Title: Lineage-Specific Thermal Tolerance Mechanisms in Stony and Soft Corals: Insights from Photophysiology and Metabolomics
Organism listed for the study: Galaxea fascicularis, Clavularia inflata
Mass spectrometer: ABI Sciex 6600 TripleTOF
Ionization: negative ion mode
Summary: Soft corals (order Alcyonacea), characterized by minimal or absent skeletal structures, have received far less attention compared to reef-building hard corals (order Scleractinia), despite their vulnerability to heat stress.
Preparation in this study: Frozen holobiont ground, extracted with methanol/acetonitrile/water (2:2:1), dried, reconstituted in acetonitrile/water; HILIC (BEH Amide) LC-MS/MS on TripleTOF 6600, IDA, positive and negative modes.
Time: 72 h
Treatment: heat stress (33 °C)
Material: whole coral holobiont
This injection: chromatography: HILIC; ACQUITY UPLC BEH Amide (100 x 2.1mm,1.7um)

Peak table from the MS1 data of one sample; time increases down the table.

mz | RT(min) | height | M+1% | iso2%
331.071 | 5.19 | 3.5e6 | - | -
182.032 | 5.19 | 9.4e5 | - | -
168.981 | 5.20 | 9.6e5 | - | -
213.077 | 5.22 | 6.1e5 | - | -
501.027 | 5.22 | 5.4e5 | 43 | -
359.015 | 5.23 | 3.1e6 | 24 | 16
343.037 | 5.23 | 1.7e6 | 33 | 26
374.992 | 5.23 | 1.4e6 | 13 | -
194.906 | 5.24 | 1.0e7 | - | -
99.020 | 5.24 | 9.5e6 | - | -
199.098 | 5.24 | 8.6e5 | - | -
272.883 | 5.24 | 6.6e5 | - | -
192.911 | 5.24 | 5.3e5 | - | -
114.934 | 5.24 | 5.2e5 | - | -
159.041 | 5.26 | 4.0e6 | 5 | -
195.906 | 5.26 | 1.6e6 | - | -
141.031 | 5.26 | 1.4e6 | - | -
236.990 | 5.26 | 1.1e6 | - | -
301.027 | 5.26 | 5.6e5 | - | -
196.904 | 5.26 | 5.6e5 | - | -
197.808 | 5.27 | 3.1e6 | - | -
195.811 | 5.27 | 2.7e6 | - | -
199.805 | 5.27 | 1.6e6 | - | -
341.999 | 5.27 | 5.9e5 | - | -
165.990 | 5.27 | 5.1e5 | - | -
82.041 | 5.28 | 4.5e6 | - | -
112.015 | 5.28 | 3.2e6 | - | -
144.030 | 5.28 | 2.0e6 | - | -
154.966 | 5.28 | 1.5e6 | - | -
117.929 | 5.28 | 1.2e6 | - | -
441.018 | 5.28 | 7.6e5 | 28 | -
365.032 | 5.28 | 5.1e5 | - | -
283.029 | 5.29 | 1.4e6 | 19 | -
183.078 | 5.30 | 7.4e5 | - | -
82.030 | 5.31 | 3.1e6 | - | -
168.015 | 5.31 | 1.5e6 | - | -
222.044 | 5.31 | 1.4e6 | - | -
256.094 | 5.31 | 5.5e5 | - | -
126.971 | 5.32 | 8.6e6 | - | -
93.009 | 5.32 | 5.6e6 | - | -
134.895 | 5.32 | 4.0e6 | - | -
407.000 | 5.32 | 3.4e6 | 11 | -
128.968 | 5.32 | 2.8e6 | - | -
90.010 | 5.32 | 2.8e6 | - | -
134.000 | 5.32 | 2.6e6 | - | -
205.000 | 5.32 | 2.4e6 | - | -
215.033 | 5.32 | 1.6e6 | - | -
80.917 | 5.32 | 1.3e6 | - | -
78.919 | 5.32 | 1.3e6 | - | -
136.892 | 5.32 | 1.3e6 | - | -
155.002 | 5.32 | 1.1e6 | - | -
231.028 | 5.32 | 1.0e6 | - | -
105.019 | 5.32 | 7.7e5 | - | -
136.999 | 5.32 | 5.2e5 | - | -
91.030 | 5.33 | 9.8e6 | - | -
106.041 | 5.33 | 7.4e6 | - | -
79.030 | 5.33 | 6.1e6 | - | -
117.021 | 5.33 | 1.5e6 | - | -
311.123 | 5.33 | 1.3e6 | - | -
229.108 | 5.33 | 7.6e5 | - | -
265.094 | 5.33 | 6.9e5 | - | -
164.035 | 5.33 | 6.8e5 | - | -
160.062 | 5.33 | 5.7e5 | - | -
243.992 | 5.34 | 8.2e6 | 10 | 3
398.167 | 5.34 | 7.7e6 | 19 | -
311.110 | 5.34 | 6.8e6 | 21 | -
295.119 | 5.34 | 6.0e6 | 18 | -
251.129 | 5.34 | 3.1e6 | 16 | -
122.976 | 5.34 | 1.9e6 | - | -
515.179 | 5.34 | 1.8e6 | - | -
393.100 | 5.34 | 1.2e6 | - | -
99.009 | 5.34 | 1.1e6 | - | -
415.095 | 5.34 | 1.1e6 | 25 | -
387.109 | 5.34 | 1.1e6 | - | -
225.981 | 5.34 | 1.0e6 | - | -
420.136 | 5.34 | 1.0e6 | - | -
327.087 | 5.34 | 9.6e5 | - | -
207.051 | 5.34 | 9.5e5 | - | -
296.099 | 5.34 | 9.3e5 | - | -
500.133 | 5.34 | 8.7e5 | - | -
353.018 | 5.34 | 8.6e5 | - | -
103.004 | 5.34 | 8.0e5 | - | -
145.064 | 5.34 | 7.7e5 | - | -
502.138 | 5.34 | 6.5e5 | - | -
478.153 | 5.34 | 6.4e5 | - | -
166.048 | 5.34 | 6.2e5 | - | -
241.998 | 5.34 | 5.4e5 | - | -
394.102 | 5.34 | 5.4e5 | - | -
226.057 | 5.36 | 8.0e6 | 14 | 13
289.070 | 5.36 | 6.8e6 | 10 | 30
87.020 | 5.36 | 5.2e6 | - | -
129.019 | 5.36 | 4.4e6 | 6 | -
242.035 | 5.36 | 3.3e6 | 12 | -
313.116 | 5.36 | 2.5e6 | 13 | -
174.041 | 5.36 | 1.5e6 | - | -
226.070 | 5.36 | 1.4e6 | - | -
316.089 | 5.36 | 1.2e6 | - | -
409.077 | 5.36 | 1.1e6 | 39 | -
242.044 | 5.36 | 1.0e6 | - | -
308.061 | 5.36 | 9.7e5 | 29 | -
477.173 | 5.36 | 7.8e5 | - | -
393.114 | 5.36 | 5.7e5 | - | -
469.113 | 5.36 | 5.1e5 | - | -
302.056 | 5.37 | 1.7e6 | - | -
491.079 | 5.37 | 7.7e5 | 41 | -
116.025 | 5.38 | 4.0e6 | - | -
138.042 | 5.38 | 1.1e6 | - | -
124.040 | 5.38 | 8.1e5 | - | -
243.008 | 5.39 | 1.0e6 | - | -
475.103 | 5.39 | 6.5e5 | - | -
154.018 | 5.40 | 1.3e6 | - | -
175.025 | 5.41 | 3.9e6 | 6 | -
384.046 | 5.41 | 1.4e6 | - | -
359.968 | 5.42 | 1.0e6 | - | -
78.919 | 5.42 | 7.6e5 | - | -
164.022 | 5.42 | 5.9e5 | - | -
298.060 | 5.43 | 6.0e6 | 10 | -
286.093 | 5.43 | 1.3e6 | - | -
141.092 | 5.43 | 6.1e5 | - | -
196.029 | 5.43 | 5.6e5 | - | -
368.069 | 5.44 | 1.5e6 | 39 | 29
185.083 | 5.44 | 7.2e5 | - | -
390.063 | 5.44 | 7.1e5 | - | -
195.906 | 5.45 | 1.2e6 | - | -
187.098 | 5.48 | 1.0e7 | 11 | -
125.097 | 5.48 | 6.4e5 | - | -
83.014 | 5.50 | 1.1e6 | - | -
253.019 | 5.50 | 8.4e5 | - | -
248.971 | 5.50 | 7.0e5 | - | -
137.987 | 5.51 | 1.2e6 | - | -
240.019 | 5.51 | 9.6e5 | - | -
259.013 | 5.52 | 1.1e6 | - | -
79.957 | 5.52 | 5.3e5 | - | -
172.958 | 5.54 | 1.4e6 | - | -
194.906 | 5.55 | 7.2e6 | - | -
245.043 | 5.55 | 5.4e6 | - | -
134.895 | 5.55 | 2.6e6 | - | -
377.086 | 5.55 | 2.1e6 | - | -
155.002 | 5.55 | 1.3e6 | - | -
343.037 | 5.55 | 1.1e6 | - | -
154.947 | 5.55 | 7.4e5 | - | -
341.109 | 5.56 | 4.5e6 | 16 | -
359.015 | 5.56 | 1.8e6 | - | -
374.993 | 5.56 | 8.9e5 | - | -
404.105 | 5.56 | 7.5e5 | - | -
262.093 | 5.56 | 5.4e5 | - | -
99.020 | 5.58 | 9.3e6 | - | -
301.141 | 5.59 | 3.7e6 | 16 | -
320.092 | 5.59 | 5.6e5 | - | -
211.082 | 5.60 | 9.4e5 | - | -
73.030 | 5.60 | 8.7e5 | - | -
145.014 | 5.61 | 9.7e6 | 6 | -
86.001 | 5.61 | 5.8e5 | - | -
157.062 | 5.63 | 6.5e5 | - | -
685.160 | 5.64 | 6.5e5 | - | -
180.064 | 5.65 | 1.9e6 | - | -
165.019 | 5.66 | 4.9e6 | 7 | -
121.030 | 5.66 | 1.5e6 | - | -
688.811 | 5.66 | 5.5e5 | - | -
588.835 | 5.68 | 1.8e6 | 14 | 40
644.801 | 5.68 | 1.2e6 | - | -
628.770 | 5.68 | 8.8e5 | - | -
292.828 | 5.68 | 7.3e5 | - | -
742.778 | 5.68 | 6.3e5 | - | -
646.800 | 5.68 | 6.2e5 | - | -
684.736 | 5.68 | 6.0e5 | - | -
142.975 | 5.68 | 5.7e5 | - | -
236.861 | 5.69 | 8.2e6 | 3 | 21
294.903 | 5.69 | 3.5e6 | 7 | 23
334.838 | 5.69 | 3.3e6 | - | -
392.880 | 5.69 | 3.0e6 | 8 | 31
350.869 | 5.69 | 2.8e6 | 6 | 32
252.893 | 5.69 | 2.5e6 | - | -
490.857 | 5.69 | 1.6e6 | - | -
546.824 | 5.69 | 1.2e6 | - | -
432.815 | 5.69 | 1.1e6 | - | -
686.812 | 5.69 | 1.1e6 | - | -
726.747 | 5.69 | 7.8e5 | - | -
530.793 | 5.69 | 7.4e5 | - | -
158.970 | 5.69 | 7.0e5 | - | -
254.891 | 5.69 | 6.6e5 | - | -
766.682 | 5.69 | 6.5e5 | - | -
95.986 | 5.69 | 6.3e5 | - | -
492.855 | 5.69 | 6.2e5 | - | -
548.822 | 5.69 | 5.5e5 | - | -
782.714 | 5.69 | 5.2e5 | - | -
448.847 | 5.70 | 1.4e6 | - | -
114.980 | 5.70 | 1.4e6 | - | -
336.836 | 5.70 | 9.9e5 | - | -
137.997 | 5.70 | 6.5e5 | - | -
159.030 | 5.71 | 2.4e6 | 7 | -
99.009 | 5.72 | 1.4e6 | - | -
88.040 | 5.72 | 1.2e6 | - | -
138.971 | 5.75 | 2.1e6 | - | -
198.992 | 5.75 | 2.0e6 | - | -
278.929 | 5.77 | 5.2e5 | - | -
106.041 | 5.79 | 6.6e6 | - | -
99.009 | 5.79 | 1.5e6 | - | -
94.981 | 5.79 | 1.0e6 | - | -
494.957 | 5.79 | 6.6e5 | - | -
